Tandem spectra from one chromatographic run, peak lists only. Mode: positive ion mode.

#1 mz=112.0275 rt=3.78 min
```
112.0272  100
110.0142  4
99.0191  13
98.0184  4
97.0072  6
93.0160  8
90.0166  6
89.0079  4
83.0411  3
75.0081  4
```

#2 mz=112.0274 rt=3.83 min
```
112.0278  100
108.0245  6
106.0256  9
101.0073  4
100.0269  6
100.0123  5
98.9957  5
97.0087  5
93.0182  25
90.9477  5
90.0154  19
89.0100  5
88.0161  5
86.0129  6
84.0556  7
84.0180  9
75.0407  4
75.0080  5
```

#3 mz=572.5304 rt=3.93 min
```
535.5023  8
531.5172  5
529.0040  5
528.5385  6
527.0075  25
526.5070  100
511.3253  4
505.5390  5
481.9225  4
479.0970  5
450.1144  5
442.1731  5
424.4733  4
407.2067  4
373.0288  7
369.9146  4
334.8857  5
331.2628  4
321.9360  5
301.9663  4
275.0829  5
239.0618  4
233.0724  4
229.9168  5
171.9931  5
170.0174  4
149.0118  15
```

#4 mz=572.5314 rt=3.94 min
```
547.5247  4
535.5025  8
531.4965  4
530.7403  5
527.5149  4
527.0095  27
526.5093  100
498.9843  5
485.2277  6
455.2232  7
451.4931  8
444.2559  6
428.1088  7
426.0720  5
421.2249  4
415.1182  5
393.9709  6
382.9685  4
378.2451  5
339.2222  9
337.2139  6
320.0484  4
316.9786  4
244.9544  5
202.9321  4
175.9873  4
149.0099  7
131.0001  6
```

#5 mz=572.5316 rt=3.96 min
```
555.0340  7
535.5254  8
526.9863  9
526.7692  9
526.5114  100
526.3940  5
526.3365  6
515.2260  6
500.4529  9
488.5914  7
480.1863  7
452.0001  5
444.4769  6
437.3109  7
432.4882  5
413.9238  7
387.7444  5
349.0802  6
320.0273  5
313.1305  7
294.1740  6
277.9305  5
275.9000  7
270.0436  7
253.9924  6
247.9290  5
234.9707  5
227.9289  6
223.0541  6
220.0271  8
212.9189  5
175.0235  7
167.0197  7
152.0132  6
149.0113  5
130.9946  12
```

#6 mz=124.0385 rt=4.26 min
```
124.0373  100
117.9462  5
113.9629  3
105.0300  5
93.0200  6
78.0326  9
```

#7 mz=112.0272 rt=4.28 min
```
112.0270  100
109.0146  6
107.0229  7
100.0209  4
99.0175  5
98.0167  6
97.0216  6
93.0185  9
90.0179  14
84.0131  8
```

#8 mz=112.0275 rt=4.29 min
```
112.0281  100
110.0198  9
107.0144  8
106.0279  9
99.0193  5
97.9861  3
97.0213  8
93.0181  34
90.0161  8
88.0210  6
85.0143  9
84.0138  21
82.9770  4
79.0169  6
75.0073  21
```

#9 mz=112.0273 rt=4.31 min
```
112.0270  100
100.9436  8
100.0083  5
99.0173  21
98.9757  5
98.0051  6
97.0230  6
93.0174  25
90.0800  6
89.0012  6
84.0145  11
```

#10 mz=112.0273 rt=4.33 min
```
112.0287  100
109.0281  9
106.0138  6
100.9428  4
99.0195  23
97.0290  6
97.0094  5
93.0219  24
89.9992  7
89.9606  5
88.0179  6
82.9768  3
79.0137  3
```

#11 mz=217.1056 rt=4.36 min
```
217.1039  100
215.0208  6
202.1357  17
198.1840  7
198.1254  13
197.1132  11
195.0158  23
193.1407  15
185.0295  7
177.0101  6
176.9695  8
175.9134  8
174.9441  7
173.0215  12
170.0198  11
169.1686  13
157.0530  10
155.1512  9
149.0084  9
146.1103  9
131.0078  14
126.0334  9
112.9927  11
82.0713  10
```

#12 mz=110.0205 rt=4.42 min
```
105.0032  34
99.9479  22
98.0125  21
96.0086  93
88.0444  40
87.0022  100
```

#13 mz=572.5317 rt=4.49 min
```
565.9358  5
547.0150  5
545.9708  7
535.5153  6
531.5034  8
530.8292  4
527.0087  27
526.5071  100
498.4955  5
479.0650  4
475.2070  5
452.9492  5
435.4924  8
434.9689  7
422.5059  6
420.3578  5
419.4881  4
410.4150  5
399.2160  6
388.8275  4
377.2729  5
372.9130  4
306.9536  5
292.9835  6
250.9149  6
247.9316  7
244.1126  5
197.9896  6
177.0135  4
154.9982  4
152.0118  4
143.0837  5
131.0008  13
120.0790  5
112.9916  4
89.0631  5
```

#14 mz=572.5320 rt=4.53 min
```
557.0248  7
552.0354  7
545.9644  6
535.9426  8
528.5112  6
528.0018  6
527.5132  11
527.0137  32
526.8382  7
526.5085  100
483.0340  5
481.2169  6
479.4838  7
477.0327  8
465.0526  7
453.9397  6
433.9708  6
411.9628  8
395.4792  12
395.2435  5
337.2027  9
336.1197  9
322.9339  6
321.9373  12
319.2064  7
293.0572  7
283.9085  5
275.7746  9
250.9179  5
233.0428  10
229.9189  6
164.9879  11
149.0136  10
131.0017  25
120.0204  5
112.9926  12
```

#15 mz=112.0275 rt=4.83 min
```
112.0275  100
109.0197  11
99.0166  20
98.0160  5
93.0184  29
90.0129  9
88.0200  5
86.9728  3
84.0159  31
81.0069  3
75.0100  4
```

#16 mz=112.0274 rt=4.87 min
```
112.0276  100
110.0160  6
108.0162  5
106.0264  6
99.0242  6
99.0075  7
93.0191  36
88.9490  3
88.0227  5
84.0133  16
```

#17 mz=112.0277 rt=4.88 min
```
112.0272  100
109.0157  5
106.9510  7
106.0261  6
103.0135  5
99.0193  26
97.0229  6
93.0190  45
89.0079  6
84.0123  25
81.0080  6
75.0071  5
```

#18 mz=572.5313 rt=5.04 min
```
565.9682  5
560.9153  5
547.0704  6
532.0022  5
527.0115  21
526.5074  100
430.9344  4
351.0105  5
340.2265  6
262.1144  5
244.0264  4
238.9599  6
177.1016  4
149.0099  5
```

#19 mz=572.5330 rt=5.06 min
```
565.9686  5
547.0088  13
535.5020  10
527.5023  5
527.0165  19
526.5093  100
525.1242  8
523.2194  5
518.6966  5
502.0727  7
498.4942  5
481.1664  4
467.8033  5
442.4777  11
432.9785  5
413.9326  5
370.0299  5
342.0447  5
337.2045  8
324.9771  4
319.1541  6
316.8413  6
309.1714  5
260.9308  7
256.9733  5
245.9240  6
237.0626  9
236.9598  5
186.9859  4
183.1743  5
172.9935  5
162.9939  6
149.0129  15
131.0035  6
```

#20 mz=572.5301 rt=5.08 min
```
570.0638  4
531.0237  4
528.9719  4
528.4871  7
527.5166  7
527.0084  41
526.5050  100
509.0113  5
503.4356  5
493.1096  5
472.9447  8
459.0250  5
448.1830  6
435.1784  6
433.9452  4
383.0034  5
357.2456  6
356.9589  5
339.1809  4
337.2063  6
335.1627  6
321.2062  5
320.2133  5
303.9252  5
301.9298  6
281.2289  5
279.0332  5
276.9753  5
275.1249  6
267.0254  7
261.0257  5
245.9425  5
211.0165  6
187.9991  5
149.0142  11
131.0016  6
```

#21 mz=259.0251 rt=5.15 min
```
259.0273  56
257.2350  8
243.0375  5
230.2589  6
223.0502  100
214.1088  6
202.9999  8
199.0379  5
185.9756  6
184.9928  16
184.9477  11
173.1019  8
167.0175  7
166.9782  21
164.9827  6
160.1335  8
151.0507  4
149.0089  6
131.0054  9
81.0669  9
```

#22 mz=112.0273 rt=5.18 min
```
112.0277  100
106.0142  5
103.0172  7
102.0255  6
101.0226  5
99.0187  17
98.0190  4
93.0191  29
90.0140  14
89.0121  6
88.0250  9
84.0114  13
78.9998  7
```

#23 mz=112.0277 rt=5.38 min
```
112.0255  100
102.0248  9
99.0203  31
98.0137  8
97.0428  7
96.9133  4
93.0196  37
90.0158  5
89.0113  5
84.0147  8
75.0077  7
```

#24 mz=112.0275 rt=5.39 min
```
112.0276  100
109.0269  3
99.0202  8
98.0050  3
97.0265  4
97.0084  5
93.0169  20
89.0111  5
```

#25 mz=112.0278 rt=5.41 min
```
112.0267  100
108.0255  7
100.0127  7
99.0200  16
98.0180  6
97.0085  7
93.0195  9
88.0033  10
82.9821  8
```

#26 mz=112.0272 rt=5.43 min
```
112.0283  100
109.0137  4
108.0193  6
106.0318  11
103.0206  7
102.0230  5
101.0069  5
100.0196  3
99.0184  28
93.0216  12
90.0135  19
88.0201  12
88.0056  10
85.8998  6
84.0130  9
79.0170  5
```

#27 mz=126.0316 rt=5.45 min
```
114.0283  15
112.9902  9
110.0555  8
84.9580  100
83.0473  7
```

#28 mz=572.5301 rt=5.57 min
```
560.8323  13
547.0125  9
546.2122  8
536.4460  8
534.0782  8
533.2469  9
531.9886  11
527.5090  11
527.0127  14
526.5128  100
524.0812  8
502.1496  10
498.9876  9
478.9350  10
420.0680  7
411.7093  8
389.7499  11
367.1196  10
362.8707  9
355.1874  9
329.1349  11
319.1967  10
301.0843  9
296.9572  7
291.1628  9
262.9352  9
256.9589  8
226.0228  15
223.0582  8
187.9971  8
184.0030  9
167.0204  19
149.0119  21
148.8869  7
135.9888  9
131.0009  22
```

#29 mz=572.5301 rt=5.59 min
```
547.6664  9
540.5143  5
527.5116  6
527.0096  27
526.7517  5
526.5091  100
523.2125  7
498.4976  8
484.9912  7
484.0801  7
481.1513  8
460.2026  5
442.9124  6
442.5069  11
426.1599  7
425.2118  7
422.2585  6
340.9205  6
337.2163  6
325.0334  5
321.2142  6
320.8974  6
311.8539  8
295.1975  5
294.0035  7
252.9799  6
244.9259  5
222.1169  10
212.9141  6
206.0092  6
203.1173  7
167.1479  10
166.0273  6
149.0118  12
136.9935  6
131.0016  14
```

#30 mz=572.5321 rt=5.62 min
```
563.2501  8
545.9214  6
543.5004  7
540.5032  8
538.1503  5
535.5082  20
531.7499  6
531.7132  6
530.0557  8
527.5878  8
527.5059  14
527.3696  7
527.0047  17
526.9628  6
526.5040  100
511.4345  6
509.0048  8
497.0907  5
482.0995  6
403.2458  5
380.2576  8
374.0723  7
362.2318  6
343.9471  7
339.2305  9
331.2111  8
309.0465  7
290.1138  6
269.0299  8
247.9473  11
243.9399  8
212.1884  5
178.0211  8
177.0042  6
148.9973  6
130.9998  7
```

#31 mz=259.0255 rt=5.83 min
```
259.0253  48
257.2422  23
257.1807  13
252.8629  5
241.1716  11
239.1660  13
236.9850  10
228.0391  14
225.0458  13
224.0511  9
223.0465  100
223.0038  10
220.9456  11
202.9998  19
195.0168  6
194.9409  9
192.9645  10
186.9868  30
184.9877  22
177.0063  7
168.9718  10
167.0167  15
166.9756  22
155.0237  10
153.0341  10
150.0113  9
149.0159  15
141.0688  9
138.9983  9
130.9986  54
127.1089  12
126.0341  15
126.0047  9
104.1092  16
81.0657  7
```

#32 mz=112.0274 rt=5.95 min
```
112.0276  100
109.0337  13
99.0189  11
97.0185  8
93.0194  26
89.0118  9
```

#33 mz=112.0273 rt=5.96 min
```
112.0262  100
103.0214  13
99.0187  20
93.0174  39
90.9473  13
89.0097  7
82.9790  10
```

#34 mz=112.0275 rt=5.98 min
```
112.0268  100
104.0248  5
103.0177  7
100.0835  3
100.0159  5
99.0184  12
98.9868  4
93.0193  14
90.0156  6
88.0210  8
88.0035  5
84.0116  14
79.0159  4
75.0080  5
```

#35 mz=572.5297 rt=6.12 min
```
569.9549  8
552.9818  10
551.0936  9
539.2407  8
526.9993  26
526.5095  100
523.8348  11
515.6047  7
512.8875  8
509.9418  11
494.1327  8
482.0474  7
443.1621  8
412.2552  10
409.2343  9
395.9893  11
395.4878  27
387.1699  11
367.0949  10
357.0771  10
337.2039  18
330.9799  9
319.1994  8
306.9442  9
295.8806  8
288.9676  11
259.0291  8
255.1362  11
254.0137  9
210.9607  10
208.8985  9
204.8467  7
149.0117  13
136.0329  9
121.0134  14
86.9748  10
```

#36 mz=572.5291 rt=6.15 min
```
566.8944  10
552.0090  11
543.2169  10
527.0197  20
526.5050  100
523.2483  7
522.9932  9
481.3131  8
478.8176  9
453.9490  7
443.0758  8
437.1795  8
434.1396  10
419.7201  10
406.9509  7
400.9622  8
374.9487  7
373.2081  15
356.9622  12
343.0836  12
343.0553  7
337.2109  13
329.9785  9
260.1244  8
250.9168  8
244.9257  9
243.0499  7
229.9240  29
229.9010  10
215.1137  7
214.9331  13
186.9610  8
175.9873  7
173.9907  9
149.0161  15
131.0027  23
```

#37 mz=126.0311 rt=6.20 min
```
126.0344  10
116.9728  11
114.0236  14
102.9717  15
84.9579  100
84.0416  12
```

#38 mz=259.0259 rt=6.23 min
```
259.0279  60
257.2727  10
257.2490  6
250.9778  7
236.0049  14
225.9588  5
223.0490  100
215.0236  9
207.1414  12
203.0013  15
196.9949  10
186.9886  10
184.9894  29
168.9757  10
166.9793  18
149.0122  25
145.1226  10
131.0014  40
120.9788  6
116.9877  12
89.0567  11
```

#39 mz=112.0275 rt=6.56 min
```
112.0274  100
106.0117  5
99.0205  18
98.9658  4
98.9472  4
98.0148  6
93.0192  7
84.0137  10
81.0103  6
79.0779  7
```

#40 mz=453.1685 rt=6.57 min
```
453.1666  100
450.2554  6
434.1390  7
415.2471  6
411.0437  6
408.2203  9
387.0727  6
377.1512  6
376.8282  6
370.0578  9
368.9746  7
359.1755  11
350.9533  10
341.2418  8
339.2221  6
334.9990  5
334.7020  14
333.9394  5
331.1818  6
329.2003  7
321.1884  6
319.1897  9
315.2111  9
312.2857  6
311.2643  6
309.9517  11
299.2642  9
288.9167  6
271.1530  8
256.9988  9
252.9168  7
251.0578  5
246.9865  6
239.1039  10
157.0559  7
126.9727  8
```

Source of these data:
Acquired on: maXis
Study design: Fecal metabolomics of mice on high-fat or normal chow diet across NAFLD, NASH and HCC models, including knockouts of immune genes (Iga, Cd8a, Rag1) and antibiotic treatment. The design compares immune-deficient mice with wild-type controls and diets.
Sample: method: reverse phase C18, ESI positive, maXis Impact HD; run type: blank
Title: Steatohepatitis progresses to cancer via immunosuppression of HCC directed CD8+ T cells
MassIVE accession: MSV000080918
